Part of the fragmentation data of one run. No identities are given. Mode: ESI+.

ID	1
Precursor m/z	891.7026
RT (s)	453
277.216: 2
575.500: 1
597.485: 5
601.512: 1
609.444: 1
611.463: 11
613.481: 8
753.607: 2
830.642: 9
849.697: 5
867.610: 3
867.704: 51
873.691: 4
891.701: 100
//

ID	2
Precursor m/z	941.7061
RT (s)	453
461.359: 1
597.488: 1
611.461: 2
613.480: 1
629.471: 1
683.484: 1
684.489: 1
701.493: 3
713.495: 2
740.591: 3
753.550: 1
755.579: 1
765.521: 1
771.573: 1
772.581: 1
783.573: 1
801.586: 1
823.604: 1
830.650: 1
835.605: 4
841.615: 1
853.615: 14
867.702: 4
873.685: 1
891.609: 1
891.702: 13
905.682: 2
906.686: 1
923.692: 7
924.696: 1
938.729: 1
941.703: 100
//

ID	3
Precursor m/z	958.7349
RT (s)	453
529.386: 1
549.485: 1
571.435: 1
573.486: 1
575.499: 3
585.437: 1
599.501: 6
601.514: 1
609.447: 1
625.442: 1
627.459: 4
629.474: 1
643.457: 1
659.451: 1
661.468: 1
683.483: 1
701.497: 2
713.499: 1
740.590: 2
765.533: 1
771.573: 1
823.603: 1
835.603: 3
835.675: 1
847.683: 1
853.611: 10
870.592: 1
889.688: 5
891.700: 1
905.684: 2
907.700: 3
923.691: 8
940.704: 1
941.706: 33
955.703: 1
958.729: 100
//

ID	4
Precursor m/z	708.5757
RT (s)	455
263.237: 2
383.141: 3
409.296: 1
411.310: 21
435.310: 31
437.327: 1
439.204: 9
495.266: 33
551.329: 30
575.503: 61
607.391: 30
663.454: 51
708.576: 100
//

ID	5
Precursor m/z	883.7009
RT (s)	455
184.073: 3
277.214: 1
399.327: 1
467.371: 1
529.388: 3
577.516: 1
578.521: 2
589.484: 3
602.520: 2
627.459: 7
711.587: 1
721.505: 31
721.586: 1
767.590: 1
767.619: 4
785.615: 55
814.664: 1
865.688: 7
883.699: 100
//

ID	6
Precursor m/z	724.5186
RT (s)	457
59.062: 3
337.274: 9
339.290: 10
421.296: 24
423.311: 23
451.306: 6
453.321: 3
479.336: 2
496.267: 4
549.488: 7
551.327: 3
551.500: 3
552.328: 8
576.506: 2
577.505: 5
579.534: 8
601.519: 100
607.394: 3
608.393: 12
619.529: 2
642.511: 3
663.454: 7
664.411: 2
664.458: 61
685.544: 3
703.552: 4
720.576: 97
724.522: 55
//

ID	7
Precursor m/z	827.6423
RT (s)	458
184.074: 11
505.352: 6
533.422: 2
543.368: 2
545.383: 6
599.504: 4
746.601: 8
759.531: 5
802.545: 3
802.628: 97
809.624: 12
827.643: 100
//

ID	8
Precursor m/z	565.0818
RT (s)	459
163.111: 3
165.091: 17
177.091: 2
191.107: 4
195.035: 23
205.123: 4
219.136: 3
268.948: 2
303.230: 2
310.996: 5
329.008: 10
353.042: 3
371.055: 96
429.372: 100
565.080: 5
//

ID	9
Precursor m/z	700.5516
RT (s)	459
157.103: 2
159.118: 3
171.118: 3
173.132: 2
201.163: 2
215.182: 2
269.226: 3
285.229: 2
287.235: 5
295.243: 5
313.252: 13
337.277: 8
339.290: 50
379.284: 21
381.301: 4
387.288: 35
389.315: 2
403.279: 3
405.302: 3
527.480: 6
545.496: 6
595.473: 2
601.516: 30
619.531: 65
623.514: 3
651.533: 26
669.546: 54
683.525: 5
686.437: 25
686.488: 3
686.572: 91
700.547: 100
//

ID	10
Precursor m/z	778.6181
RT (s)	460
59.064: 1
184.074: 1
294.317: 1
307.300: 1
313.274: 16
337.274: 2
339.290: 3
341.306: 2
379.285: 2
387.287: 3
392.293: 9
459.311: 7
461.325: 3
463.342: 5
477.321: 1
479.337: 2
481.351: 1
505.351: 1
563.539: 4
575.505: 1
577.514: 1
601.516: 8
603.533: 26
619.534: 4
637.550: 1
651.537: 1
669.547: 3
686.444: 1
686.571: 5
700.550: 9
704.558: 29
725.576: 1
743.580: 6
743.621: 1
760.606: 1
778.615: 100
//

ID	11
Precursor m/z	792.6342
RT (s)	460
155.070: 1
163.075: 2
184.074: 1
313.274: 3
337.274: 2
339.291: 3
341.304: 2
387.287: 1
392.293: 1
459.312: 3
461.324: 1
463.341: 2
473.325: 1
475.340: 4
477.355: 2
491.337: 3
493.352: 9
495.368: 2
501.357: 3
519.367: 10
575.502: 3
577.517: 22
601.520: 3
603.533: 33
619.532: 1
651.535: 5
686.568: 1
700.548: 2
704.559: 5
739.586: 1
743.580: 3
757.595: 6
774.615: 1
775.607: 4
778.620: 33
792.633: 100
//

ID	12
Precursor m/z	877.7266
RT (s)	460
339.293: 2
341.304: 1
475.342: 2
477.358: 2
491.337: 3
493.352: 7
501.356: 3
519.366: 8
575.499: 2
577.517: 21
578.519: 1
595.468: 3
601.517: 3
602.521: 3
603.532: 27
651.534: 5
704.552: 1
757.596: 3
774.628: 2
775.608: 2
778.618: 8
792.633: 62
842.655: 2
859.661: 2
877.719: 100
//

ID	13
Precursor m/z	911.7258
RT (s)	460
277.217: 2
493.351: 1
519.366: 1
577.520: 3
595.472: 2
601.515: 2
603.534: 5
604.534: 1
615.498: 2
617.509: 8
627.461: 7
629.473: 3
778.612: 2
792.636: 13
842.643: 1
842.691: 1
859.657: 1
877.620: 6
877.721: 54
893.717: 11
911.725: 100
//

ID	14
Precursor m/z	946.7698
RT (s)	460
261.222: 2
277.217: 4
489.356: 4
493.390: 5
529.386: 5
575.500: 2
577.516: 3
599.504: 6
601.515: 5
603.534: 3
611.465: 4
613.483: 2
614.484: 2
615.491: 9
616.502: 2
617.512: 17
627.460: 9
629.478: 9
631.488: 4
753.597: 3
771.617: 5
779.628: 2
787.613: 3
792.630: 3
793.629: 10
811.639: 9
875.717: 5
877.655: 4
877.726: 31
893.723: 35
895.735: 5
911.614: 4
911.727: 100
928.692: 4
928.740: 5
929.732: 4
//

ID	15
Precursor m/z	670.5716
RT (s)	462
397.297: 14
551.502: 21
601.519: 38
603.526: 2
621.532: 3
641.512: 100
//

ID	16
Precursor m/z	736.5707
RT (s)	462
184.073: 6
263.236: 6
313.271: 3
397.295: 4
435.310: 28
436.314: 3
437.326: 32
438.332: 3
439.308: 29
439.340: 20
461.328: 3
463.308: 37
463.340: 29
465.355: 8
491.373: 3
551.506: 7
575.503: 93
576.511: 4
601.519: 63
602.517: 3
603.527: 7
641.511: 18
670.564: 7
701.566: 4
717.564: 4
719.581: 3
734.269: 3
734.589: 100
//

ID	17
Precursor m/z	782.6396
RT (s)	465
184.073: 50
264.269: 3
313.275: 3
339.290: 9
365.307: 5
367.321: 9
390.281: 4
390.309: 3
392.293: 4
418.310: 3
453.320: 8
465.319: 3
477.321: 15
481.349: 4
483.369: 7
491.373: 3
509.383: 6
551.500: 4
575.502: 22
577.515: 12
579.534: 6
599.492: 4
602.523: 3
602.583: 6
603.527: 10
605.551: 6
615.565: 4
641.587: 75
676.540: 3
723.492: 8
730.578: 13
747.618: 7
750.589: 70
756.580: 100
764.594: 3
780.100: 3
//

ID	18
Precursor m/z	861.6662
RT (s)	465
184.074: 100
604.541: 2
795.679: 6
813.686: 82
844.640: 3
//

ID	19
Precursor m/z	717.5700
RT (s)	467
313.273: 3
325.275: 19
327.292: 22
337.273: 18
339.290: 20
552.510: 2
589.398: 2
589.518: 100
601.520: 3
607.527: 4
624.558: 31
699.553: 2
717.570: 30
//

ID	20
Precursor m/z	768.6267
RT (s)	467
184.073: 3
313.276: 3
325.275: 6
327.290: 6
337.273: 7
339.291: 7
341.302: 2
435.310: 4
437.330: 1
461.322: 2
469.354: 1
471.370: 2
477.359: 11
495.370: 6
551.504: 9
552.510: 5
553.509: 2
575.503: 8
576.503: 1
577.526: 1
579.529: 3
589.518: 51
601.522: 3
607.525: 3
624.510: 2
624.553: 15
627.536: 24
708.585: 1
709.514: 3
717.432: 1
717.458: 2
717.496: 2
717.576: 34
733.607: 3
750.611: 2
768.626: 100
//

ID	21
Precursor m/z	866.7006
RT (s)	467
184.074: 3
652.600: 29
776.594: 40
835.667: 100
//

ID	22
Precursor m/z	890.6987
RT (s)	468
184.074: 4
533.383: 2
549.485: 5
575.504: 4
577.510: 2
591.428: 2
601.516: 3
603.533: 3
605.546: 3
617.440: 2
652.597: 10
771.613: 2
776.593: 17
835.666: 49
839.678: 2
855.667: 6
866.675: 79
873.678: 6
890.703: 100
//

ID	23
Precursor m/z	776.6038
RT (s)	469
184.073: 2
245.227: 1
263.237: 1
289.255: 1
313.273: 9
335.259: 1
337.274: 2
339.290: 5
363.288: 4
365.303: 1
367.320: 1
385.274: 1
392.292: 1
475.303: 1
477.321: 19
479.336: 15
482.394: 1
551.503: 15
569.525: 1
586.537: 2
601.518: 26
603.533: 2
627.532: 10
635.588: 1
645.545: 6
662.570: 8
741.593: 1
758.607: 1
759.588: 4
774.156: 1
776.607: 100
//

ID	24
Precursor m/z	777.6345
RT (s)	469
59.064: 12
184.073: 7
263.236: 4
265.256: 3
313.273: 5
337.273: 3
339.289: 9
385.277: 6
393.298: 3
453.318: 2
475.308: 3
476.307: 2
477.319: 83
478.324: 30
479.334: 73
480.340: 22
495.370: 2
521.383: 4
551.501: 13
577.509: 3
601.518: 100
602.519: 51
603.535: 4
604.537: 4
627.538: 10
635.586: 6
645.550: 4
662.567: 10
717.558: 5
741.607: 6
742.594: 5
759.582: 10
759.615: 3
760.587: 5
760.617: 2
775.165: 3
//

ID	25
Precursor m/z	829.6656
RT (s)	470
59.063: 4
184.073: 4
264.269: 5
493.348: 3
519.369: 3
547.397: 2
577.514: 16
603.535: 11
612.606: 2
651.529: 3
790.626: 25
792.570: 7
792.647: 80
811.637: 4
829.660: 100
//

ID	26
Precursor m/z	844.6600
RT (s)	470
184.073: 2
545.383: 18
547.398: 16
575.502: 2
577.519: 4
601.517: 11
603.534: 3
629.549: 2
651.538: 2
786.600: 5
790.631: 7
792.642: 38
809.635: 3
811.649: 4
826.641: 2
827.635: 4
829.658: 79
844.665: 100
//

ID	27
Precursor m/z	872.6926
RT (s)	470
539.375: 2
545.382: 24
547.399: 18
575.500: 5
577.520: 3
601.516: 18
603.534: 4
786.592: 3
790.635: 3
792.652: 13
809.630: 4
811.647: 2
814.634: 2
814.666: 2
819.647: 2
826.646: 2
827.639: 4
829.653: 42
844.581: 4
844.663: 100
854.684: 4
//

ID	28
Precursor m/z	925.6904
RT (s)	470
545.382: 10
547.398: 6
575.500: 10
599.496: 5
601.515: 17
602.522: 8
615.496: 4
625.448: 5
627.461: 7
643.457: 10
645.469: 9
814.681: 6
829.655: 20
837.621: 12
844.658: 54
854.678: 5
872.675: 100
889.702: 7
891.713: 5
907.714: 93
908.699: 11
//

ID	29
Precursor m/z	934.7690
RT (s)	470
273.185: 5
291.195: 8
313.273: 5
467.372: 4
491.374: 4
529.389: 4
547.436: 8
549.482: 6
555.439: 6
561.431: 7
567.437: 4
571.435: 9
575.501: 80
585.446: 12
599.465: 4
601.446: 5
603.460: 23
609.449: 4
627.460: 35
629.476: 4
643.454: 7
661.464: 6
811.679: 14
823.677: 23
827.680: 4
841.659: 7
865.689: 49
872.668: 4
881.679: 7
883.699: 25
899.689: 7
907.716: 27
916.713: 5
917.707: 5
925.724: 100
931.774: 4
//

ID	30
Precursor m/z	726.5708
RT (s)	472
239.236: 3
313.274: 6
327.256: 4
353.269: 5
355.283: 4
379.284: 2
381.301: 15
397.294: 61
407.316: 4
425.324: 2
521.458: 2
549.484: 10
551.503: 100
577.519: 6
626.536: 23
670.468: 2
670.559: 69
726.571: 69
//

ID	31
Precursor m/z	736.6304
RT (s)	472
184.072: 3
239.240: 2
263.236: 4
265.254: 3
313.272: 7
337.273: 3
339.292: 7
353.269: 3
379.284: 2
381.298: 16
397.297: 29
407.316: 3
427.291: 2
435.317: 3
437.324: 35
439.339: 65
453.321: 4
463.341: 100
465.353: 4
491.376: 4
549.483: 5
549.502: 2
551.503: 75
575.501: 79
577.527: 8
589.514: 5
603.532: 32
626.536: 17
670.481: 3
670.560: 46
691.598: 5
701.559: 3
709.538: 3
719.578: 6
726.568: 87
734.233: 2
//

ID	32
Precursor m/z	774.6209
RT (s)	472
184.073: 8
313.273: 2
397.299: 2
437.323: 7
439.344: 15
463.340: 25
475.341: 4
477.356: 7
501.357: 10
503.373: 1
549.489: 2
551.503: 8
575.501: 24
601.517: 3
603.535: 9
633.583: 35
670.564: 4
726.570: 7
726.599: 2
736.606: 67
757.596: 11
774.620: 100
//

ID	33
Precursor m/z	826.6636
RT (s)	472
184.072: 5
437.326: 1
439.338: 3
449.325: 1
453.357: 1
463.342: 5
467.336: 3
475.340: 5
477.360: 5
493.352: 6
501.358: 7
503.371: 3
529.390: 3
544.383: 2
551.501: 9
575.501: 9
577.519: 49
579.528: 2
599.494: 2
601.520: 2
603.534: 3
627.541: 2
633.581: 37
646.614: 1
726.571: 3
731.581: 2
736.606: 20
757.598: 7
766.614: 1
774.622: 62
791.637: 5
808.662: 7
809.621: 4
826.662: 100
//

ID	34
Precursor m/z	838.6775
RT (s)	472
184.073: 6
313.272: 3
461.322: 5
467.344: 3
475.341: 3
479.336: 6
481.354: 3
493.350: 5
493.378: 3
503.375: 3
505.352: 4
505.380: 3
521.383: 4
529.389: 4
539.396: 14
541.388: 4
551.503: 13
565.408: 21
575.500: 7
577.517: 73
579.526: 3
599.504: 4
603.534: 34
633.581: 13
655.562: 7
736.596: 7
743.581: 5
774.622: 25
779.558: 16
791.636: 5
803.639: 5
808.669: 4
809.631: 5
820.666: 6
821.630: 8
826.661: 100
//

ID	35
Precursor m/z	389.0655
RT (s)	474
116.968: 13
134.978: 2
195.036: 100
313.274: 21
371.054: 20
389.064: 6
//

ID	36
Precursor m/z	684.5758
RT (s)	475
313.276: 3
339.290: 3
411.309: 19
551.502: 34
565.519: 2
577.519: 9
577.573: 3
595.525: 6
603.465: 6
603.533: 100
684.577: 30
//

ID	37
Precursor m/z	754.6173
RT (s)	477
265.252: 3
313.274: 3
339.291: 4
353.269: 2
355.285: 3
369.353: 13
379.284: 4
381.305: 2
421.295: 13
423.310: 52
425.325: 8
435.312: 6
437.322: 2
449.327: 6
463.344: 5
481.349: 3
551.501: 8
575.500: 8
577.517: 13
579.534: 23
603.534: 94
652.547: 13
722.513: 3
722.591: 97
754.609: 100
//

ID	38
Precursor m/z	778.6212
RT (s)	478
263.235: 1
313.275: 2
339.289: 1
369.352: 4
379.280: 1
387.288: 1
421.297: 1
423.311: 5
425.324: 1
435.312: 2
437.327: 1
463.338: 1
477.354: 1
478.360: 2
479.366: 5
480.376: 4
481.353: 18
503.374: 1
504.379: 3
505.352: 19
507.395: 1
551.505: 3
575.501: 14
577.518: 6
579.535: 9
601.513: 1
602.519: 2
603.533: 21
605.563: 1
652.549: 2
722.597: 16
736.604: 1
743.610: 2
754.610: 29
761.612: 2
778.626: 100
//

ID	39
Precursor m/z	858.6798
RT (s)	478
223.132: 1
478.353: 2
479.365: 4
480.379: 3
481.354: 8
504.375: 2
505.353: 12
541.389: 2
543.400: 1
559.399: 14
561.413: 10
575.503: 10
577.516: 3
579.531: 2
601.517: 10
602.520: 1
603.535: 13
722.589: 4
743.617: 1
754.614: 8
778.625: 49
798.599: 3
823.645: 3
840.671: 2
841.649: 4
858.671: 100
//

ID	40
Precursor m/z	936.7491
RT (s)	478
273.185: 1
313.274: 1
467.374: 2
491.371: 1
505.388: 1
551.502: 3
561.413: 1
571.441: 1
575.502: 8
576.502: 1
577.516: 6
585.451: 1
587.460: 1
601.446: 1
601.518: 1
603.459: 2
611.463: 2
619.456: 1
625.447: 1
627.457: 1
629.475: 3
643.456: 2
645.472: 1
849.695: 1
858.673: 2
867.705: 10
881.691: 2
883.691: 1
885.714: 4
899.693: 3
901.707: 2
916.714: 17
918.720: 2
919.719: 3
933.787: 1
936.743: 100
//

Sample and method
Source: Rattus norvegicus
Preparation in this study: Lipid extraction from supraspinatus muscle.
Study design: Rats received bilateral rotator cuff tears of the supraspinatus muscle. Muscle lipidomes were profiled at 0, 10, 30 and 60 days after surgery to follow changes over time.
Material: supraspinatus muscle
Time: 60 days after surgery
Setting: left shoulder
Health: rotator cuff tear
Project: Metabolomics Workbench ST000666 - GNPS - Rat Rotator Cuff Lipidomics
MassIVE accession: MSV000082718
